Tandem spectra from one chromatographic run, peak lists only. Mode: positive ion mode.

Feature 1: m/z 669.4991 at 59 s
Dominant (50-100%): 622.029
Intermediate (15-50%): 540.005, 602.021, 623.038
Minor (0-15%): 79.052, 404.222, 477.985, 519.991, 558.021, 581.959, 582.007, 603.035, 624.040, 658.998

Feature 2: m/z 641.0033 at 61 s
Dominant (50-100%): 602.019
Intermediate (15-50%): 603.027
Minor (0-15%): 337.196, 518.002, 519.996, 521.996, 538.006, 540.007, 562.013, 582.015, 601.945, 604.015, 617.955, 619.965, 637.972, 641.002

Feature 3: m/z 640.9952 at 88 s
Dominant (50-100%): 602.023
Minor (0-15%): 228.976, 243.041, 269.936, 309.946, 337.195, 393.975, 517.998, 522.006, 538.017, 540.008, 562.003, 582.021, 603.030, 604.040, 619.944, 637.982

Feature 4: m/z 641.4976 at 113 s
Dominant (50-100%): 602.023
Intermediate (15-50%): 540.005, 603.026
Minor (0-15%): 129.102, 176.133, 209.034, 254.929, 337.217, 338.213, 413.985, 517.999, 562.004, 582.016, 604.018, 617.971, 619.973, 622.015, 639.957

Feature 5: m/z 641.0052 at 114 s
Dominant (50-100%): 602.026
Intermediate (15-50%): 518.011, 582.015
Minor (0-15%): 213.968, 270.979, 333.973, 337.206, 439.991, 455.985, 538.005, 540.008, 562.025, 603.023, 617.953, 619.961, 637.977, 640.999

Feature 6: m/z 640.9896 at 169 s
Dominant (50-100%): 602.027
Minor (0-15%): 311.942, 337.172, 337.205, 352.951, 373.967, 393.971, 455.988, 504.841, 517.996, 538.011, 540.015, 562.005, 582.020, 603.027, 619.962, 622.018, 637.980

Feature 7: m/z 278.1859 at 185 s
Dominant (50-100%): 191.085, 205.100, 218.109, 233.132
Intermediate (15-50%): 91.053, 105.068, 117.068, 155.085, 178.077, 179.085, 192.091, 193.099, 203.085, 204.092, 278.190
Minor (0-15%): 115.052, 129.068, 190.077, 206.104, 217.101, 219.111, 234.136

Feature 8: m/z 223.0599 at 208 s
Dominant (50-100%): 191.000, 207.032, 209.013
Intermediate (15-50%): 169.032, 208.031, 210.012, 214.989
Minor (0-15%): 133.012, 151.017, 152.027, 155.019, 155.974, 164.984, 170.037, 171.018, 191.999, 192.999, 195.001, 196.971, 198.992, 209.967, 211.008

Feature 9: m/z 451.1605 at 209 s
Dominant (50-100%): 337.025
Intermediate (15-50%): 393.086
Minor (0-15%): 83.044, 163.012, 175.020, 181.019, 227.045, 247.082, 254.983, 260.991, 302.162, 309.043, 331.122, 332.134, 336.953, 338.036, 394.087, 424.946

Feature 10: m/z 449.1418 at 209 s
Dominant (50-100%): 337.023, 393.087
Minor (0-15%): 147.110, 151.016, 163.017, 175.015, 176.024, 227.051, 239.043, 250.173, 254.980, 260.998, 338.022, 394.091, 411.103

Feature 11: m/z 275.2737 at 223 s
Dominant (50-100%): 256.262, 275.276
Intermediate (15-50%): 88.074, 106.087, 230.245, 257.267
Minor (0-15%): 102.062, 102.091, 107.085, 211.118, 212.239, 231.253, 256.206

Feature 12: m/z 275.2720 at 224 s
Dominant (50-100%): 256.262
Intermediate (15-50%): 106.086, 257.266
Minor (0-15%): 88.074, 102.090, 212.240, 213.240, 228.228, 230.251, 231.248

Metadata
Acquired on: maXis
Study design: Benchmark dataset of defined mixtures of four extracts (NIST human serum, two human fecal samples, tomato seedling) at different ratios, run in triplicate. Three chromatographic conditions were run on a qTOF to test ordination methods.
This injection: run type: blank
Study: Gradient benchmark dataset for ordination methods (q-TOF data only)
